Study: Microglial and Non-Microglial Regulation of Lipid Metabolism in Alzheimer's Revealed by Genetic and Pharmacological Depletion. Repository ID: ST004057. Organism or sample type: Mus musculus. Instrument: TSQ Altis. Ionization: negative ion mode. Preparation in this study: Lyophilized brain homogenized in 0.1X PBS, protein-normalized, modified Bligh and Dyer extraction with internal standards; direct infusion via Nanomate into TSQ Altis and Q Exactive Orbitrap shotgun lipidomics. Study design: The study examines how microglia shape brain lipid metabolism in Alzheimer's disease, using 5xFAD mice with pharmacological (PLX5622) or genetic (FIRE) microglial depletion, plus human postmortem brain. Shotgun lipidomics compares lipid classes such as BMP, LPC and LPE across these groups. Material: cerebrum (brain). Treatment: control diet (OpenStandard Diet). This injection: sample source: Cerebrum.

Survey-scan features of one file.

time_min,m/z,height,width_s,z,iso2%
0.51,811.8,5.1e4,7,-,-
0.51,901.3,5.1e4,10,1,-
0.51,946.5,4.8e4,15,-,-
0.51,800.1,4.8e4,34,-,-
0.51,877.9,4.7e4,12,-,-
0.51,932.7,4.5e4,18,-,-
0.51,955.7,4.4e4,2,-,-
0.51,869.3,4.3e4,8,-,-
0.51,894.4,3.7e4,6,-,-
0.52,772.8,7.7e4,5,-,-
0.52,702.5,7.6e4,31,-,-
0.52,715.4,7.5e4,15,-,-
0.52,623.1,6.5e4,10,-,-
0.52,805.5,5.6e4,6,-,-
0.52,680.2,5.6e4,7,-,-
0.52,910.3,5.5e4,12,-,-
0.52,651.9,5.3e4,25,-,-
0.52,915.5,5.0e4,6,-,-
0.52,946.8,4.9e4,15,-,-
0.52,896.9,4.9e4,6,-,-
0.52,900.5,4.6e4,22,-,-
0.52,899.5,4.4e4,7,-,-
0.52,873.0,3.8e4,10,-,-
0.52,961.3,3.4e4,6,-,-
0.53,809.3,7.6e4,7,-,-
0.53,628.1,7.4e4,9,-,-
0.53,838.2,7.1e4,11,-,-
0.53,639.4,6.9e4,14,-,-
0.53,825.7,6.7e4,20,-,-
0.53,717.2,5.8e4,11,-,-
0.53,721.7,5.5e4,6,-,-
0.53,867.1,5.3e4,21,-,-
0.53,994.9,5.0e4,14,-,-
0.53,908.3,4.5e4,7,-,-
0.55,733.1,7.8e4,13,-,-
0.55,785.9,7.6e4,15,-,-
0.55,671.3,7.0e4,18,-,-
0.55,803.2,6.6e4,10,-,-
0.55,620.5,6.6e4,15,-,-
0.55,826.5,6.6e4,14,-,-
0.55,652.8,6.5e4,22,-,-
0.55,953.8,6.5e4,5,-,-
0.55,903.8,6.1e4,11,-,-
0.55,637.7,6.0e4,13,-,-
0.55,690.3,5.6e4,6,-,-
0.55,831.2,5.4e4,13,-,-
0.55,989.1,4.5e4,13,1,-
0.55,843.3,4.5e4,6,-,-
0.55,967.8,4.4e4,14,-,-
0.55,871.9,4.1e4,26,-,-
0.55,925.2,4.0e4,3,-,-
0.55,938.9,4.0e4,12,-,-
0.55,964.1,3.7e4,6,-,-
0.56,678.0,1.2e5,6,-,-
0.56,620.8,9.8e4,9,-,-
0.56,657.8,8.3e4,12,-,-
0.56,613.5,8.2e4,11,-,-
0.56,724.9,7.8e4,14,-,-
0.56,623.9,7.6e4,20,-,-
0.56,743.7,7.1e4,14,-,-
0.56,785.0,6.6e4,10,-,-
0.56,715.1,6.5e4,16,-,-
0.56,606.6,6.5e4,7,-,-
0.56,716.0,6.1e4,6,-,-
0.56,770.2,6.1e4,13,-,-
0.56,676.0,6.0e4,6,-,-
0.56,981.0,5.1e4,7,-,-
0.56,828.8,4.6e4,14,-,-
0.56,985.6,3.3e4,17,-,-
0.56,994.2,3.0e4,7,-,-
0.57,658.6,7.6e4,10,-,-
0.57,623.5,7.0e4,15,-,-
0.57,647.5,6.5e4,17,-,-
0.57,640.0,6.3e4,26,-,-
0.57,871.4,5.9e4,7,-,-
0.57,952.9,5.8e4,16,-,-
0.57,829.9,5.7e4,8,-,-
0.57,944.8,4.9e4,30,-,-
0.57,977.4,4.1e4,10,-,-
0.57,859.7,3.9e4,7,-,-
0.57,815.0,3.9e4,7,-,-
0.57,949.5,3.8e4,14,-,-
0.57,931.7,3.3e4,13,-,-
0.59,738.6,1.0e5,12,-,-
0.59,681.4,7.3e4,10,-,-
0.59,617.0,7.2e4,5,-,-
0.59,787.5,6.1e4,19,-,-
0.59,631.6,6.1e4,16,-,-
0.59,854.4,5.5e4,29,-,-
0.59,815.8,5.2e4,4,-,-
0.59,902.8,4.4e4,6,-,-
0.59,850.2,3.9e4,6,-,-
0.59,935.9,3.8e4,14,-,-
0.60,749.2,1.1e5,10,-,-
0.60,693.9,7.8e4,12,-,-
0.60,909.8,5.1e4,7,-,-
0.60,801.8,4.9e4,16,-,-
0.60,990.5,4.7e4,18,-,-
0.60,982.9,4.4e4,9,-,-
0.61,720.3,8.2e4,10,-,-
0.61,624.9,7.3e4,11,-,-
0.61,798.8,7.1e4,21,-,-
0.61,945.9,5.3e4,6,-,-
0.61,898.9,5.0e4,31,-,-
0.61,952.5,4.9e4,14,-,-
0.61,918.5,4.3e4,16,-,-
0.61,962.3,4.1e4,8,-,-
0.61,998.6,4.1e4,6,-,-
0.61,949.9,3.5e4,18,-,-
0.61,917.4,3.3e4,9,-,-
0.63,770.5,8.8e4,47,-,-
0.63,648.4,7.0e4,3,-,-
0.63,892.6,6.2e4,6,-,-
0.63,825.4,6.1e4,21,-,-
0.63,666.1,5.9e4,8,-,-
0.63,735.6,5.9e4,14,-,-
0.63,830.8,4.9e4,10,-,-
0.63,662.3,4.1e4,15,-,-
0.63,940.4,3.6e4,6,-,-
0.63,923.9,3.4e4,12,-,-
0.63,963.8,3.3e4,6,-,-
0.63,955.1,3.3e4,5,-,-
0.64,742.0,6.9e4,22,-,-
0.64,739.9,6.8e4,9,-,-
0.64,760.0,6.2e4,8,-,-
0.64,979.5,5.2e4,10,-,-
0.64,828.5,5.2e4,12,-,-
0.64,966.7,4.9e4,18,-,-
0.64,632.6,4.4e4,14,-,-
0.64,731.8,4.2e4,6,-,-
0.64,954.7,4.0e4,17,-,-
0.64,984.6,4.0e4,22,-,-
0.64,803.7,4.0e4,3,-,-
0.65,838.6,1.0e5,25,-,-
0.65,765.5,1.0e5,18,-,-
0.65,738.3,9.3e4,6,1,-
0.65,602.6,8.8e4,17,-,-
0.65,644.3,6.9e4,8,-,-
0.65,755.6,6.4e4,11,-,-
0.65,674.4,5.9e4,16,-,-
0.65,894.4,5.2e4,9,-,-
0.65,968.8,4.8e4,11,-,-
0.65,974.5,4.3e4,17,-,-
0.65,878.1,4.2e4,7,-,-
0.65,972.3,4.0e4,21,-,-
0.65,908.7,4.0e4,14,-,-
0.65,957.3,3.6e4,8,-,-
0.65,987.9,3.5e4,12,-,-
0.67,625.4,7.2e4,7,-,-
0.67,820.1,7.1e4,16,-,-
0.67,613.1,6.3e4,8,-,-
0.67,657.3,6.0e4,20,-,-
0.67,677.2,5.6e4,6,-,-
0.67,614.6,5.2e4,5,-,-
0.67,637.3,5.1e4,4,-,-
0.67,924.7,5.0e4,51,-,-
0.67,904.8,4.9e4,23,-,-
0.67,983.7,3.2e4,18,-,-
0.68,676.8,7.4e4,8,-,-
0.68,755.0,7.3e4,15,-,-
0.68,832.8,6.9e4,6,-,-
0.68,712.7,6.4e4,14,-,-
0.68,697.9,5.5e4,7,-,-
0.68,635.8,5.1e4,10,-,-
0.68,943.2,4.8e4,6,-,-
0.69,719.9,9.2e4,8,-,-
0.69,758.6,8.4e4,31,-,-
0.69,633.1,7.3e4,24,-,-
0.69,671.8,7.1e4,10,-,-
0.69,673.1,7.0e4,8,-,-
0.69,880.4,6.9e4,7,-,-
0.69,653.7,6.6e4,15,-,-
0.69,651.0,6.1e4,23,-,-
0.69,812.9,6.0e4,22,-,-
0.69,979.3,5.7e4,8,-,-
0.69,733.4,5.6e4,8,-,-
0.69,827.2,5.5e4,6,-,-
0.69,928.6,4.8e4,6,-,-
0.69,969.6,4.2e4,22,-,-
0.69,953.5,4.0e4,8,-,-
0.69,962.6,3.9e4,9,-,-
0.69,986.1,3.7e4,6,-,-
0.69,977.9,3.6e4,6,-,-
0.69,874.1,3.5e4,10,-,-
0.71,627.0,7.2e4,10,-,-
0.71,805.1,7.1e4,18,-,-
0.71,606.0,6.5e4,14,-,-
0.71,879.6,6.5e4,5,-,-
0.71,673.9,6.2e4,14,-,-
0.71,859.5,5.8e4,15,-,-
0.71,937.0,5.0e4,12,-,-
0.71,663.2,4.4e4,6,-,-
0.71,931.3,4.3e4,14,-,-
0.71,925.8,4.0e4,10,-,-
0.71,901.9,3.9e4,18,-,-
0.71,982.5,3.0e4,6,-,-
0.72,675.6,7.1e4,19,-,-
0.72,721.9,6.4e4,10,-,-
0.72,703.4,5.6e4,21,-,-
0.72,941.4,4.6e4,12,-,-
0.72,999.4,4.2e4,16,-,-
0.72,973.9,4.0e4,6,-,-
0.72,758.1,3.8e4,10,-,-
0.72,997.6,3.7e4,11,-,-
0.73,754.2,9.1e4,22,-,-
0.73,761.0,9.0e4,7,-,-
0.73,918.9,6.1e4,4,1,-
0.73,857.2,5.9e4,28,-,-
0.73,602.2,5.3e4,10,-,-
0.73,638.5,4.8e4,12,-,-
0.73,948.9,3.9e4,16,-,-
0.73,909.2,3.9e4,9,-,-
0.73,892.1,3.7e4,7,-,-
0.73,961.6,3.5e4,17,-,-
0.75,626.7,8.0e4,10,-,-
0.75,606.7,7.3e4,7,-,-
0.75,712.3,6.9e4,7,-,-
0.75,710.8,6.7e4,3,-,-
0.75,801.0,6.7e4,14,-,-
0.75,782.4,5.4e4,12,-,-
0.75,616.4,4.8e4,6,-,-
0.75,973.3,4.4e4,12,-,-
0.75,964.5,4.3e4,17,-,-
0.75,988.3,4.3e4,14,-,-
0.75,956.9,3.6e4,14,1,-
0.76,751.3,1.1e5,5,-,-
0.76,884.5,7.7e4,5,-,-
0.76,807.9,7.3e4,10,-,-
0.76,924.2,6.1e4,6,-,-
0.76,856.8,5.9e4,10,-,-
0.76,853.6,5.3e4,30,-,-
0.76,802.6,5.2e4,10,-,-
0.76,652.2,4.0e4,14,-,-
0.76,915.7,3.7e4,7,-,-
0.76,940.1,3.1e4,5,-,-
0.78,689.8,7.8e4,5,-,-
0.78,661.6,6.5e4,12,-,-
0.78,628.3,5.7e4,9,-,-
0.78,976.3,4.7e4,12,-,-
0.78,953.2,3.0e4,8,-,-
0.79,684.7,1.1e5,10,-,-
0.79,870.0,5.6e4,6,-,-
0.79,875.6,5.3e4,3,-,-
0.79,984.2,4.3e4,21,-,-
0.79,865.1,4.0e4,8,-,-
0.79,893.9,2.9e4,7,-,-
0.80,729.7,9.9e4,14,-,-
0.80,850.7,6.4e4,6,-,-
0.80,804.1,5.9e4,17,-,-
0.80,637.5,4.4e4,6,-,-
0.80,981.3,3.5e4,5,-,-
0.82,724.4,9.3e4,6,-,-
0.82,683.8,7.0e4,6,-,-
0.82,689.2,6.1e4,14,-,-
0.82,677.6,6.1e4,15,-,-
0.82,971.4,5.0e4,9,-,-
0.82,895.8,4.9e4,14,-,-
0.82,926.3,4.7e4,41,-,-
0.82,691.3,4.5e4,3,-,-
0.82,823.2,4.5e4,6,-,-
0.82,676.4,4.0e4,6,-,-
0.82,803.2,4.0e4,6,-,-
0.82,991.2,3.3e4,13,-,-
0.82,969.1,2.8e4,5,-,-
0.82,962.2,2.6e4,4,-,-
0.83,748.1,8.1e4,6,-,-
0.83,695.0,6.6e4,17,-,-
0.83,929.8,5.1e4,2,-,-
0.83,867.9,4.1e4,5,-,-
0.83,901.2,3.2e4,6,-,-
0.83,986.0,3.2e4,5,-,-
0.83,878.0,3.0e4,6,-,-
0.84,619.4,7.6e4,12,-,-
0.84,630.4,6.8e4,5,-,-
0.84,756.2,6.4e4,4,-,-
0.84,642.7,5.6e4,7,-,-
0.84,881.1,5.2e4,14,-,-
0.84,740.7,4.9e4,6,-,-
0.84,866.1,4.8e4,14,-,-
0.84,914.0,3.6e4,10,-,-
0.86,702.9,7.7e4,8,-,-
0.86,613.4,6.7e4,6,-,-
0.86,711.8,6.4e4,18,-,-
0.86,717.9,5.0e4,6,-,-
0.86,976.0,3.9e4,6,-,-
0.87,731.8,6.6e4,6,-,-
0.87,671.4,5.4e4,4,-,-
0.87,644.6,4.2e4,14,-,-
0.87,741.6,3.9e4,6,-,-
0.87,915.1,3.6e4,11,-,-
0.88,678.1,1.3e5,9,-,-
0.88,693.9,5.8e4,4,-,-
0.88,785.5,5.7e4,21,-,-
0.88,853.1,5.3e4,24,1,-
0.88,962.9,3.6e4,8,-,-
0.90,715.3,6.9e4,9,-,-
0.90,696.9,6.6e4,8,-,-
0.90,967.5,5.4e4,10,-,-
0.90,873.5,4.8e4,19,-,-
0.91,832.2,6.9e4,21,-,-
0.91,968.1,3.6e4,6,-,-
0.92,786.6,9.5e4,31,-,-
0.92,868.2,6.8e4,4,-,-
0.92,769.2,5.8e4,7,-,-
0.92,698.1,5.7e4,12,-,-
0.92,623.4,5.6e4,9,-,-
0.92,676.0,4.7e4,5,-,-
0.92,912.5,3.5e4,10,-,-
0.94,711.3,8.4e4,11,-,-
0.94,651.1,5.4e4,3,-,-
0.94,930.3,4.9e4,6,-,-
0.94,945.5,3.4e4,6,-,-
0.95,967.0,4.2e4,3,-,-
